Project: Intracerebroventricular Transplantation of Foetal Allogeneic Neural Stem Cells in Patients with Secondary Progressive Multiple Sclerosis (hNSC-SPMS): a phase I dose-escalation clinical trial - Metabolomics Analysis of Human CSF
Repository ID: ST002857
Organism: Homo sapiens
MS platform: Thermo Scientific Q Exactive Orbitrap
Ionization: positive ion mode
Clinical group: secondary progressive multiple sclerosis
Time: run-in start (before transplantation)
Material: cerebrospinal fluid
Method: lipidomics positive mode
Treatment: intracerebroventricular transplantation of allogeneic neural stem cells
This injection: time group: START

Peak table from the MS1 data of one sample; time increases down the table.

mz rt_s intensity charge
279.030 39 1.2e5 -
345.046 39 1.1e5 -
339.042 39 8.5e4 -
241.036 39 7.3e4 -
286.037 39 6.8e4 -
287.035 39 6.7e4 -
345.059 39 6.6e4 -
241.026 39 2.6e4 -
371.316 39 2.3e4 -
309.206 41 2.2e5 1
452.998 41 8.3e4 -
331.188 41 7.0e4 -
301.012 41 6.5e4 -
280.954 41 5.5e4 -
407.101 41 5.1e4 -
385.119 41 5.0e4 -
367.028 41 4.7e4 -
361.024 41 4.3e4 -
347.044 41 3.1e4 -
144.102 41 2.7e4 -
288.992 42 1.4e5 -
370.995 42 5.6e4 -
597.200 42 2.9e4 -
286.099 45 1.6e5 -
343.088 45 1.1e5 -
362.957 45 9.5e4 -
288.078 45 9.4e4 -
360.151 45 8.6e4 -
230.998 45 7.9e4 -
441.060 45 6.7e4 -
192.980 45 5.3e4 -
364.952 45 3.4e4 -
221.117 45 3.3e4 -
214.144 45 2.3e4 -
505.177 45 2.3e4 -
317.089 46 3.0e5 -
331.105 46 2.9e5 -
282.050 46 2.9e5 -
266.069 46 2.8e5 -
271.048 46 2.8e5 -
338.108 46 2.7e5 1
333.118 46 2.6e5 -
228.021 46 2.0e5 -
265.090 46 1.9e5 -
266.087 46 1.7e5 -
334.116 46 1.7e5 -
249.057 46 1.6e5 -
137.719 46 1.4e5 -
250.055 46 1.3e5 -
230.000 46 1.3e5 -
359.119 46 1.3e5 -
397.083 46 1.2e5 -
287.096 46 1.2e5 -
251.037 46 1.2e5 -
229.019 46 1.2e5 -
252.035 46 1.0e5 -
375.030 46 1.0e5 -
209.011 46 1.0e5 -
302.057 46 8.0e4 -
270.068 46 7.9e4 -
210.990 46 7.6e4 -
419.077 46 7.3e4 -
230.981 46 7.2e4 -
308.116 46 7.0e4 -
289.076 46 6.9e4 -
271.065 46 6.5e4 -
357.139 46 6.2e4 -
253.016 46 6.1e4 -
208.031 46 6.0e4 -
268.089 46 5.7e4 -
253.996 46 5.3e4 -
241.074 46 5.3e4 -
254.014 46 4.9e4 -
290.058 46 4.0e4 -
596.223 46 2.6e4 -
519.196 47 2.6e5 1
295.117 47 2.6e5 -
846.441 47 2.3e5 1
490.280 47 1.3e5 1
488.300 47 1.3e5 1
515.275 47 6.1e4 -
546.306 47 6.0e4 -
488.264 47 4.8e4 -
133.065 47 4.5e4 -
206.175 47 4.2e4 -
148.133 47 3.4e4 -
518.311 47 3.3e4 -
569.192 47 2.6e4 -
384.976 47 2.6e4 -
397.201 48 2.5e5 1
135.080 48 1.6e5 -
504.296 48 1.3e5 1
529.291 48 1.2e5 1
516.332 48 1.1e5 -
206.077 48 9.7e4 -
222.005 48 9.1e4 -
222.055 48 8.5e4 -
365.136 48 3.7e4 -
471.018 48 3.7e4 -
517.291 48 3.3e4 -
277.176 48 3.1e4 -
183.113 48 3.1e4 -
434.971 48 2.6e4 -
170.117 50 1.7e5 -
142.035 50 1.1e5 -
281.952 50 1.1e5 -
455.253 50 8.9e4 -
300.289 50 5.5e4 -
186.149 50 3.8e4 -
171.113 50 3.7e4 -
204.159 50 3.5e4 -
169.133 50 3.4e4 -
157.097 50 3.4e4 -
444.960 50 3.4e4 -
192.113 50 3.0e4 -
154.121 50 3.0e4 -
174.112 50 2.4e4 -
168.102 51 8.5e4 -
155.118 51 3.2e4 -
486.995 52 3.8e4 -
487.110 52 2.5e4 -
349.000 53 5.2e4 -
431.004 53 4.3e4 -
198.989 53 4.0e4 -
204.090 53 3.4e4 -
188.176 53 3.4e4 -
249.185 53 3.3e4 -
183.098 53 3.2e4 -
363.156 53 2.9e4 -
776.231 53 2.2e4 -
364.979 53 2.2e4 -
763.180 53 1.7e4 -
140.068 53 1.7e4 -
183.061 55 9.2e4 -
353.069 55 7.1e4 -
199.039 55 4.8e4 -
181.014 55 4.3e4 -
582.207 55 4.0e4 -
241.026 55 3.9e4 -
221.087 55 3.0e4 -
597.200 55 2.8e4 -
139.123 55 2.3e4 -
162.149 55 2.0e4 -
167.048 56 1.1e5 -
263.985 56 2.0e4 -
158.012 57 6.8e4 -
397.141 57 3.8e4 -
325.201 57 3.5e4 -
381.167 57 2.2e4 -
486.095 59 8.3e4 -
228.269 59 3.2e4 -
505.198 59 2.6e4 -
404.993 60 4.4e4 -
301.141 60 4.1e4 -
202.056 60 3.5e4 -
379.131 60 3.4e4 -
184.057 60 2.1e4 -
199.075 61 3.6e4 -
218.107 61 3.3e4 -
457.198 61 2.8e4 -
271.226 61 2.6e4 -
203.093 61 2.5e4 -
242.089 61 2.4e4 -
167.154 61 2.4e4 -
192.160 61 1.9e4 -
413.073 63 2.7e5 1
429.047 63 1.0e5 1
389.015 63 5.3e4 -
391.091 63 4.6e4 -
279.232 63 2.5e4 -
420.331 63 1.9e4 -
261.155 63 1.9e4 -
508.189 63 1.9e4 -
244.103 64 9.4e4 -
202.129 64 5.3e4 -
487.280 64 3.5e4 -
179.076 64 2.8e4 -
338.341 64 2.6e4 -
203.088 64 2.1e4 -
348.039 64 1.8e4 -
142.086 64 1.6e4 -
487.092 65 1.7e5 1
503.066 65 1.1e5 1
385.119 65 7.4e4 -
331.188 65 5.8e4 -
465.110 65 4.7e4 -
367.070 65 4.4e4 -
407.101 65 4.4e4 -
257.211 65 3.8e4 -
489.146 65 3.1e4 -
241.049 65 2.8e4 -
361.102 65 2.2e4 -
225.196 65 1.9e4 -
265.168 66 3.1e4 -
283.263 66 2.5e4 -
201.097 66 2.4e4 -
424.217 66 1.9e4 -
610.184 66 1.9e4 -
193.134 66 1.7e4 -
227.106 68 8.8e4 -
